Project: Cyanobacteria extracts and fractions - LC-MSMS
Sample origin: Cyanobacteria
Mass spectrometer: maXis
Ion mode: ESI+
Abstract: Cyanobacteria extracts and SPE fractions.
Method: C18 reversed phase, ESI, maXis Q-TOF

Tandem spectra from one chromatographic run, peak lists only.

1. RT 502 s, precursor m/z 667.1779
430.0837 11
429.0834 25
361.0177 17
360.0193 32
359.0189 100
356.0600 11
355.0608 29
343.0005 10
342.0085 14
341.0078 39
299.0497 17
284.9957 20
239.0777 24
225.0249 30
221.0658 11
167.0326 22
149.0191 18
73.0105 11

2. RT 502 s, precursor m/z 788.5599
788.5602 75
787.0414 10
786.5794 6
786.5333 7
731.4899 12
730.4889 66
729.4869 100
707.1730 6
606.4979 22
605.4908 40
584.5112 5
583.5087 17
185.0546 8
184.0518 80
146.9563 35
101.0398 7
86.0631 8
85.0670 4

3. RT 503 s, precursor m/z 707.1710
707.1705 100
373.0888 1
361.0178 2
360.0211 1
359.0197 2
358.0586 1
357.0590 6
356.0613 3
355.0602 4
301.0477 2
300.0487 1
299.0491 3
284.9981 1
281.0378 1
225.0398 1
223.0453 3
185.0550 1
184.0520 27

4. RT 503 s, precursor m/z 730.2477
728.5407 44
669.4521 17
546.4590 10
545.4515 15
541.1209 6
523.4647 9
496.3592 14
429.0903 9
371.0963 6
360.0197 7
359.0229 12
356.0629 9
355.0623 20
299.0486 10
225.0268 7
194.9799 14
184.0520 100
146.9557 34

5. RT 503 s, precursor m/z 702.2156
430.0816 8
429.0821 20
372.0936 6
371.0920 14
360.0221 9
359.0191 31
357.0569 12
356.0605 24
355.0605 70
341.0091 8
300.0495 8
299.0487 34
297.0687 7
284.9957 27
281.0363 9
225.0278 9
223.0462 26
184.0512 100

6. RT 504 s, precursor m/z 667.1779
622.0328 22
430.0844 14
429.0800 14
361.0146 15
360.0197 41
359.0192 100
356.0642 11
355.0596 47
341.0071 44
299.0512 12
284.9977 25
239.0798 28
225.0249 24
221.0653 13
167.0320 33
149.0198 20
147.0421 13
73.0107 11

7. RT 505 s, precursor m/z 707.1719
707.1692 42
357.0590 2
185.0561 6
184.0517 100
124.9707 2

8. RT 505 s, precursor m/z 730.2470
728.5246 17
727.9627 4
670.4449 7
669.4473 14
546.4539 7
545.4520 15
523.4677 17
496.3567 5
418.9856 4
359.0218 4
356.0573 6
355.0612 10
299.0493 6
194.9827 10
185.0567 4
184.0517 100
146.9561 30
104.0748 4

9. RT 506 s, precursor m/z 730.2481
728.5304 16
670.4504 5
669.4483 11
546.4641 4
545.4509 9
524.4724 5
523.4716 11
496.3507 3
400.9771 3
359.0206 3
356.0621 5
299.0488 4
298.2630 3
239.0779 3
194.9810 10
184.0514 100
146.9558 18
86.0617 5

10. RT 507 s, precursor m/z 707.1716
707.1707 31
185.0567 5
184.0519 100

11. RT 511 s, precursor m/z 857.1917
857.1918 100
855.5499 2
855.2104 3
854.5728 3
854.5200 4
853.5161 3
789.5591 2
788.5657 6
729.4939 5
671.5017 3
632.5311 3
631.5302 5
357.0601 2
356.0640 3
355.0619 6
283.0068 4
184.0517 29
146.9565 2

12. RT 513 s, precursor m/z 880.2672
878.5681 7
709.4735 7
658.5510 7
657.5428 28
625.5236 37
429.0827 25
372.0948 10
371.0888 13
359.0168 8
356.0567 20
355.0598 52
341.2945 18
299.0494 21
297.0679 16
283.0065 7
281.0373 10
223.0454 21
184.0516 100

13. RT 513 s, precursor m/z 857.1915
857.1902 100
855.5175 3
855.2228 4
854.5273 5
853.5125 5
795.5010 3
789.5626 4
788.5488 6
730.4860 3
729.4880 7
671.5111 3
631.5262 8
357.0585 4
356.0644 3
355.0604 4
283.0056 3
184.0523 30
146.9574 3

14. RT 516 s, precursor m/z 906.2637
647.5052 15
625.5201 12
431.0817 18
430.0831 24
429.0813 57
359.0206 29
357.0580 11
356.0622 20
355.0608 71
300.0504 14
299.0493 31
284.9985 10
283.0054 100
281.0383 10
239.0778 39
225.0260 12
221.0655 16
167.0313 10

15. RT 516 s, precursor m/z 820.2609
818.5153 4
817.5618 7
764.5176 6
763.5129 14
592.4972 6
591.5037 15
371.0912 4
357.0546 4
356.0583 3
355.0596 12
299.0488 8
284.9938 4
283.0052 5
239.0795 6
198.9543 4
184.0517 100
146.9562 7
124.9716 4

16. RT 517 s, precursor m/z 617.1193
617.1193 100
558.0148 12
540.0045 35
477.9879 12
475.9895 6
455.9776 5
415.9664 3
413.9672 4
393.9651 8
357.0623 3
351.9475 5
331.9406 3
301.0473 4
300.0523 4
299.0512 3
291.9264 2
289.9297 3
223.0448 4

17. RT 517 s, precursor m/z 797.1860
797.1851 25
795.2216 4
794.5682 8
794.4980 3
793.5924 4
743.4682 2
741.4901 3
728.5214 3
653.5443 3
415.0338 2
194.9830 3
185.0543 10
184.0515 100
178.0851 4
132.0736 10
124.9730 3
104.0752 38
86.0627 2

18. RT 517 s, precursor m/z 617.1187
617.1188 100
558.0126 5
540.0049 18
477.9846 6
475.9900 4
455.9836 3
415.9693 2
393.9637 5
357.0597 6
356.0616 2
355.0610 3
331.9442 3
301.0455 6
300.0498 3
299.0484 4
281.0365 2
225.0406 3
223.0446 3

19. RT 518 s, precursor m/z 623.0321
623.0328 100
621.1168 10
620.1182 20
558.0150 28
541.0062 7
540.0032 87
477.9836 30
475.9894 21
457.9765 6
455.9832 14
415.9663 10
413.9692 12
393.9641 17
353.9462 4
351.9494 6
331.9435 10
289.9290 6

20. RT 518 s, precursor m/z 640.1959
499.2787 14
429.0823 16
371.0931 20
359.0186 28
357.0594 48
356.0608 62
355.0594 100
301.0478 15
300.0485 30
299.0486 91
284.9998 45
281.0355 21
266.9824 21
239.0792 25
237.0612 66
225.0243 20
167.0311 31
149.0200 15

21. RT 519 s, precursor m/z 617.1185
617.1186 100
558.0172 3
540.0030 9
477.9849 5
475.9933 3
413.9731 2
393.9659 2
358.0592 2
357.0588 6
356.0623 3
355.0596 4
301.0467 4
300.0503 3
299.0494 5
281.0365 3
227.0226 3
225.0392 3
223.0463 5

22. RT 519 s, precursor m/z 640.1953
429.0829 11
371.0915 11
360.0174 8
359.0158 16
357.0577 15
356.0627 25
355.0605 100
300.0493 13
299.0487 41
284.9982 21
281.0371 10
266.9831 11
238.0621 9
237.0611 39
225.0228 20
223.0462 20
167.0303 9
149.0207 12

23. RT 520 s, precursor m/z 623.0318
623.0311 100
621.1157 16
620.1180 31
559.0175 5
558.0159 30
541.0071 10
540.0031 90
477.9854 33
475.9883 19
457.9797 6
455.9817 17
415.9658 14
413.9713 14
393.9627 20
353.9452 5
351.9510 8
331.9423 11
289.9295 6

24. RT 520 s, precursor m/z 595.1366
357.0583 10
356.0611 20
355.0598 63
301.0463 15
300.0497 29
299.0488 100
297.0694 8
285.9969 7
284.9966 20
283.0304 7
282.0383 12
281.0370 36
266.9841 11
226.0264 8
225.0249 36
224.0471 8
223.0457 33
207.0124 6

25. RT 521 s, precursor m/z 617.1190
617.1180 100
558.0135 4
540.0038 14
477.9850 6
455.9857 4
393.9646 4
357.0597 8
356.0627 4
355.0602 4
301.0464 9
300.0499 6
299.0489 7
283.0351 4
281.0376 5
227.0228 4
225.0292 6
224.0469 5
223.0454 9

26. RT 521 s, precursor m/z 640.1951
418.9873 12
359.0175 23
357.0573 17
356.0626 40
355.0596 100
301.0496 13
300.0479 22
299.0490 71
284.9967 39
281.0372 32
239.0779 10
238.0594 9
237.0620 61
225.0232 15
224.0499 9
223.0465 28
221.0653 9
149.0210 12

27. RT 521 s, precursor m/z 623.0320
623.0325 100
621.1166 6
620.1200 9
558.0142 26
541.0066 11
540.0040 91
477.9857 32
475.9893 15
457.9787 5
455.9810 13
415.9662 9
413.9695 14
393.9644 18
353.9471 4
351.9529 6
331.9441 9
289.9301 6

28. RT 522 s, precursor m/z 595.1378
357.0615 12
356.0619 21
355.0612 65
301.0497 15
300.0506 29
299.0499 100
284.9951 24
282.0387 7
281.0377 37
266.9855 10
227.0052 8
226.0307 6
225.0251 45
224.0457 14
223.0453 34
207.0127 8
184.8682 11
149.0184 7

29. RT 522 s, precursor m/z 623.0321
623.0323 100
558.0161 29
541.0057 8
540.0045 93
477.9855 32
475.9900 21
457.9780 6
455.9816 18
415.9668 12
413.9707 11
393.9632 17
373.9562 4
351.9517 6
331.9429 10
289.9308 5
125.9626 4

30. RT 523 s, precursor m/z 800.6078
800.6078 100
798.5150 1
798.1932 6
797.1837 5
745.4785 4
743.4623 1
622.4874 1
621.4818 5
620.4801 1
619.4699 1
599.4957 1
577.5078 1
544.3681 1
184.0516 13
178.0872 2
146.9574 3
132.0746 8
104.0757 18

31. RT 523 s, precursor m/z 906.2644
647.5022 18
431.0797 28
430.0839 41
429.0817 84
415.0286 15
361.0168 14
360.0206 14
359.0195 56
357.0601 22
356.0611 32
355.0612 97
341.0068 15
299.0482 41
283.0049 100
281.0362 20
239.0781 54
225.0260 23
221.0654 29

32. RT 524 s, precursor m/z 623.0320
623.0318 100
558.0145 32
541.0062 10
540.0042 90
477.9856 33
475.9890 18
457.9800 5
455.9834 18
415.9666 11
413.9710 13
393.9633 18
353.9443 5
351.9498 6
331.9431 12
291.9258 5
289.9304 6
287.9337 4

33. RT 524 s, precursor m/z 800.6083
800.6074 100
798.1875 4
797.1860 4
745.4647 2
744.4774 1
743.4647 2
622.4858 1
621.4836 5
619.4753 1
544.3560 2
472.3605 3
299.0566 1
184.0520 12
146.9559 2
133.0779 2
132.0766 5
105.0790 2
104.0758 16

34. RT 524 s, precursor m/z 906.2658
647.5035 15
431.0801 18
430.0834 34
429.0824 85
415.0286 16
360.0192 16
359.0195 50
357.0587 19
356.0611 33
355.0605 100
341.0063 17
299.0490 49
283.0051 72
281.0400 17
239.0780 47
225.0249 20
221.0663 27
149.0203 16

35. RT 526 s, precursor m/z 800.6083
800.6078 100
798.1887 5
797.2015 4
745.4800 2
622.4836 1
621.4845 3
620.4828 1
619.4667 1
544.3636 1
472.3581 1
418.9840 1
184.0512 13
178.0858 2
146.9575 2
132.0752 6
105.0798 2
104.0761 21
86.0629 1

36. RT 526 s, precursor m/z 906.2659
431.0819 20
430.0824 41
429.0824 95
415.0314 20
361.0170 12
360.0201 16
359.0199 53
357.0597 24
356.0606 48
355.0611 100
341.0085 20
299.0490 47
284.9957 17
283.0047 73
281.0381 19
239.0772 56
225.0239 21
221.0667 23

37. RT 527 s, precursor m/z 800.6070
800.6075 100
798.1914 6
797.1843 6
746.4898 1
745.4816 2
621.4896 3
544.3616 1
472.3589 2
355.0591 1
313.2582 1
239.0840 1
184.0513 13
178.0840 2
146.9543 3
132.0733 7
124.9697 1
105.0811 1
104.0756 21

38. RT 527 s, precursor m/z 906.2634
431.0772 17
430.0847 31
429.0826 71
415.0284 16
360.0185 14
359.0190 56
357.0608 11
356.0611 27
355.0603 100
341.0073 19
299.0501 47
283.0058 59
281.0359 16
240.0796 11
239.0788 49
225.0247 21
221.0659 25
149.0193 17

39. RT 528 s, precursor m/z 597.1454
597.1468 100
359.0166 1
357.0584 2
355.0639 4
312.3098 2
300.0524 3
299.0495 6
297.0659 1
286.0015 1
284.9971 2
284.7959 1
284.0353 2
281.0302 2
237.0644 1
225.0253 4
223.0452 4
149.0178 2
73.0102 2

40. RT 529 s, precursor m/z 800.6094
800.6074 100
798.1887 7
797.1909 7
745.4776 2
621.4790 2
541.1144 1
472.3605 1
467.0996 1
355.0611 3
226.9395 1
185.0540 1
184.0502 10
178.0848 2
146.9545 2
132.0742 7
105.0800 2
104.0757 21
86.0626 1

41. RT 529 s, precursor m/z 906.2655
431.0818 22
430.0832 39
429.0830 78
415.0316 15
360.0201 15
359.0188 50
357.0578 21
356.0611 43
355.0600 100
341.0079 18
299.0490 43
295.0906 16
283.0046 48
281.0377 19
239.0779 42
225.0251 26
221.0663 23
149.0192 14

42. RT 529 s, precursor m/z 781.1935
781.1907 100
431.0809 2
429.0804 2
373.0910 2
372.0939 2
371.0901 3
361.0154 2
360.0214 2
359.0217 3
358.0597 3
357.0588 7
356.0592 6
355.0604 6
299.0507 5
284.9955 3
223.0456 3
185.0547 4
184.0519 61

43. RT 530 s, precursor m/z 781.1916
781.1909 100
431.0806 3
373.0909 2
372.0920 2
371.0910 3
361.0166 3
360.0188 2
359.0186 4
358.0612 3
357.0586 7
356.0615 7
355.0598 7
301.0459 3
300.0509 2
299.0484 4
284.9980 2
223.0457 3
184.0517 24

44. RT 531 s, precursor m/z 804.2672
802.6127 35
801.6107 91
800.6067 90
543.1160 12
542.1185 14
541.1188 32
468.0993 10
467.0970 21
429.0823 5
371.0917 5
359.0452 12
355.0609 9
299.0484 8
285.0251 5
185.0537 6
184.0517 100
132.0737 11
104.0762 26

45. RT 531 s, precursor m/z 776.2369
445.1133 8
430.0835 9
429.0823 24
373.0876 8
372.0917 11
371.0927 32
360.0203 11
359.0193 33
357.0582 19
356.0616 36
355.0610 100
341.0066 10
300.0500 10
299.0492 45
284.9956 18
281.0371 12
225.0256 11
223.0452 27

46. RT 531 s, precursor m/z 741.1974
416.0296 11
415.0296 28
360.0213 16
359.0193 49
355.0603 23
344.9667 16
341.0072 18
301.0477 12
300.0499 25
299.0490 100
284.9960 12
281.0374 34
239.0780 25
225.0248 19
221.0659 12
167.0320 28
149.0193 31
147.0402 13

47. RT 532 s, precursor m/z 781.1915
781.1912 100
431.0802 3
373.0903 3
372.0926 2
371.0909 2
361.0184 4
360.0210 3
359.0194 4
358.0601 3
357.0590 10
356.0614 7
355.0612 10
301.0473 4
300.0504 3
299.0495 5
284.9964 4
223.0449 5
184.0519 9

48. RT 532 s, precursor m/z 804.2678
802.6152 34
801.6103 92
800.6075 100
543.1202 19
542.1177 24
541.1197 48
469.0971 10
468.0971 14
467.0980 36
360.0495 9
359.0467 27
356.0599 7
355.0599 21
299.0497 10
285.0238 7
184.0522 84
132.0742 8
104.0759 25

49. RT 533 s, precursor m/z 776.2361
430.0829 10
429.0830 24
372.0922 11
371.0923 31
360.0197 12
359.0196 38
357.0585 23
356.0608 36
355.0603 100
341.0071 11
300.0511 10
299.0491 46
297.0692 9
284.9966 22
281.0378 15
225.0261 10
223.0457 32
149.0198 8

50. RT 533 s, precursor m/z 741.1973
429.0827 12
416.0302 10
415.0294 23
361.0187 11
360.0211 16
359.0185 53
355.0605 22
344.9676 16
341.0073 13
301.0475 16
300.0497 29
299.0488 100
281.0369 34
239.0793 27
225.0247 25
221.0671 10
167.0320 29
149.0202 35

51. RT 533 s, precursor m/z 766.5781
766.5776 6
194.9818 4
185.0556 4
184.0517 100

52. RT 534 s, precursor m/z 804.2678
802.6138 38
801.6124 100
800.6088 92
745.4872 3
622.4943 4
621.4875 6
359.0168 4
355.0627 4
299.0512 4
284.9954 3
185.0537 4
184.0521 89
178.0854 5
146.9568 4
132.0739 13
105.0795 4
104.0754 33
86.0634 3

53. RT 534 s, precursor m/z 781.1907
781.1920 100
431.0794 2
373.0892 2
372.0930 3
361.0196 4
359.0193 4
358.0561 3
357.0601 9
356.0607 6
355.0602 9
343.0064 2
301.0460 3
299.0480 4
223.0456 3
185.0541 4
184.0514 67
167.0322 2
124.9726 3

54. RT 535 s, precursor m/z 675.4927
675.4927 100
673.4431 3
673.2042 5
673.1617 3
672.4141 3
672.2384 2
657.4861 5
613.5018 2
589.4620 3
588.4589 9
436.2751 5
435.2767 13
377.3083 3
357.0596 4
348.2406 4
284.8011 2
184.0484 5
115.0550 3

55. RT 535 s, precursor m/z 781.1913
781.1888 100
779.2260 6
431.0772 3
361.0205 3
360.0170 2
359.0222 5
358.0556 3
357.0580 7
356.0617 6
355.0623 9
301.0482 5
300.0503 3
299.0504 5
223.0450 4
194.9834 2
185.0533 5
184.0518 88
124.9711 3

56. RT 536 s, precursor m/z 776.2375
717.4799 11
430.0820 22
429.0837 36
371.0941 21
360.0154 13
359.0202 36
357.0605 26
356.0616 48
355.0602 100
341.0095 11
301.0472 12
300.0513 21
299.0488 61
284.9981 15
281.0381 17
225.0272 19
223.0461 28
184.0517 57

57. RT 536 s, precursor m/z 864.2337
638.0861 46
583.2374 43
563.0715 37
550.0247 57
549.0210 51
490.0493 41
489.0576 44
475.0006 66
460.9460 69
431.0723 40
416.0295 56
415.0321 100
400.9739 55
359.0168 57
355.0606 86
299.0510 53
239.0807 40
184.0552 50

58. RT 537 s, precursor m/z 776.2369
429.0799 20
418.9896 15
415.0322 12
371.0930 25
359.0190 37
357.0586 34
356.0617 39
355.0607 100
341.0081 14
301.0455 17
300.0529 17
299.0493 39
284.9964 13
281.0363 24
239.0756 12
225.0247 19
223.0448 13
184.0512 89

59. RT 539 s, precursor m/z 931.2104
931.2096 100
929.5188 3
929.2257 2
431.0783 3
429.0844 2
371.0928 2
360.0183 2
359.0189 3
357.0580 4
356.0599 7
355.0594 11
300.0482 2
299.0490 4
286.9772 2
284.9957 3
281.0362 2
224.0457 3
223.0454 4

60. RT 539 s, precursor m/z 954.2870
543.1053 16
541.1108 21
467.0965 15
431.0797 26
430.0817 31
429.0809 64
415.0276 17
371.0936 44
360.0186 22
359.0168 39
357.0553 28
356.0610 49
355.0605 100
299.0501 62
297.0669 17
239.0779 22
225.0269 16
223.0443 37
